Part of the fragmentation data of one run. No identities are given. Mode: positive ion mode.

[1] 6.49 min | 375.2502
146.033 ... 47
159.094 ... 50
177.135 ... 51
197.055 ... 78
202.104 ... 46
248.109 ... 47
263.098 ... 58
285.171 ... 59
303.164 ... 59
315.141 ... 51
345.262 ... 53
375.248 ... 999

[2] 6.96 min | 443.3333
111.118 ... 33
119.048 ... 40
136.078 ... 57
138.130 ... 35
147.045 ... 55
165.055 ... 56
167.140 ... 32
182.086 ... 98
215.134 ... 47
299.275 ... 40
385.140 ... 50
414.329 ... 36
443.331 ... 999

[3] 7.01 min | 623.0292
125.993 ... 74
204.979 ... 36
245.940 ... 42
247.924 ... 41
267.944 ... 46
269.932 ... 60
287.947 ... 73
289.947 ... 69
290.922 ... 46
291.940 ... 38
329.958 ... 67
331.952 ... 106
349.959 ... 39
351.956 ... 100
353.952 ... 45
373.971 ... 37
391.976 ... 38
393.971 ... 259
395.959 ... 43
413.980 ... 187
415.967 ... 117
455.980 ... 165
457.971 ... 67
475.990 ... 219
477.000 ... 58
477.914 ... 48
477.991 ... 367
478.968 ... 49
478.996 ... 49
519.994 ... 39
539.869 ... 36
540.007 ... 999
541.008 ... 149
558.021 ... 299
559.011 ... 38
623.031 ... 893

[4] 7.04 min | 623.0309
125.993 ... 71
168.002 ... 35
245.932 ... 31
246.917 ... 33
247.933 ... 39
287.942 ... 40
289.935 ... 78
290.918 ... 32
291.939 ... 47
309.954 ... 45
311.944 ... 38
331.949 ... 110
334.921 ... 39
336.958 ... 32
351.961 ... 107
352.936 ... 36
354.947 ... 39
367.200 ... 37
373.969 ... 38
391.969 ... 37
393.965 ... 201
395.969 ... 48
413.976 ... 207
415.971 ... 158
416.951 ... 38
455.989 ... 220
457.986 ... 79
475.990 ... 194
477.006 ... 33
477.989 ... 341
478.976 ... 48
540.006 ... 870
541.007 ... 121
558.016 ... 376
559.008 ... 45
623.034 ... 999

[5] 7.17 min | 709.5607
184.068 ... 38
349.211 ... 55
353.265 ... 999
354.269 ... 186
377.269 ... 32
377.305 ... 31
379.188 ... 36
379.279 ... 698
380.280 ... 157

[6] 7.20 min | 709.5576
349.210 ... 34
353.264 ... 453
354.269 ... 93
379.280 ... 999
380.285 ... 215
381.286 ... 34

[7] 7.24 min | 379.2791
113.027 ... 39
167.025 ... 108
169.024 ... 40
184.059 ... 44
339.219 ... 95
340.228 ... 38
357.224 ... 63
360.275 ... 38
377.269 ... 65
379.277 ... 999

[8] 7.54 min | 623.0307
168.008 ... 53
245.935 ... 56
269.940 ... 62
287.955 ... 50
289.945 ... 71
290.925 ... 82
291.937 ... 67
309.954 ... 39
329.961 ... 72
331.949 ... 102
333.945 ... 55
349.964 ... 51
351.955 ... 116
353.956 ... 99
354.944 ... 46
373.968 ... 55
391.971 ... 39
393.919 ... 94
393.971 ... 272
394.962 ... 63
395.963 ... 51
413.971 ... 161
415.964 ... 140
455.988 ... 256
457.988 ... 78
475.942 ... 50
475.997 ... 247
477.989 ... 479
478.969 ... 76
496.005 ... 41
540.003 ... 999
541.007 ... 181
558.016 ... 395
559.014 ... 74
602.023 ... 40
623.033 ... 990

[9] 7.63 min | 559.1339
205.147 ... 56
223.050 ... 56
233.098 ... 50
290.021 ... 52
301.059 ... 57
301.185 ... 68
387.162 ... 56
471.315 ... 50
559.132 ... 999

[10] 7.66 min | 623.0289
125.990 ... 49
204.975 ... 71
248.980 ... 48
268.981 ... 44
274.924 ... 44
287.945 ... 78
289.942 ... 93
291.932 ... 55
292.919 ... 57
331.955 ... 202
332.932 ... 44
333.948 ... 68
336.949 ... 51
349.971 ... 52
351.954 ... 97
352.944 ... 73
353.962 ... 79
373.965 ... 80
393.969 ... 256
395.957 ... 96
413.932 ... 45
413.978 ... 206
414.965 ... 44
415.972 ... 136
455.983 ... 189
457.978 ... 99
475.991 ... 241
477.985 ... 502
478.987 ... 83
539.899 ... 78
540.008 ... 969
541.000 ... 135
558.015 ... 504
602.012 ... 46
621.435 ... 44
623.031 ... 999

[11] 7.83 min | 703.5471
184.001 ... 33
184.033 ... 58
184.072 ... 999
185.080 ... 49
226.953 ... 31
251.126 ... 62
363.245 ... 290
364.244 ... 79
365.258 ... 131

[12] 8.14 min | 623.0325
188.008 ... 45
204.975 ... 46
274.930 ... 67
287.941 ... 62
289.948 ... 118
290.929 ... 79
292.928 ... 54
311.948 ... 69
329.959 ... 69
331.957 ... 235
333.949 ... 82
351.956 ... 109
352.952 ... 80
353.951 ... 59
373.966 ... 72
391.960 ... 46
393.968 ... 226
395.961 ... 43
413.975 ... 105
415.920 ... 43
415.980 ... 140
455.986 ... 185
456.991 ... 46
457.977 ... 100
475.918 ... 43
475.982 ... 297
477.993 ... 435
478.993 ... 68
519.989 ... 56
539.869 ... 47
540.008 ... 923
541.014 ... 150
541.996 ... 52
558.015 ... 382
621.036 ... 43
623.032 ... 999

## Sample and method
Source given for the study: animalia
Acquired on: maXis
Preparation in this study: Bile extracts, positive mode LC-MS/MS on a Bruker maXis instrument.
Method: positive mode LC-MS/MS, maXis
Material: bile
Title: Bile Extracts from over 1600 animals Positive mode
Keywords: Bile Acids, Animals, Bile Salts
Repository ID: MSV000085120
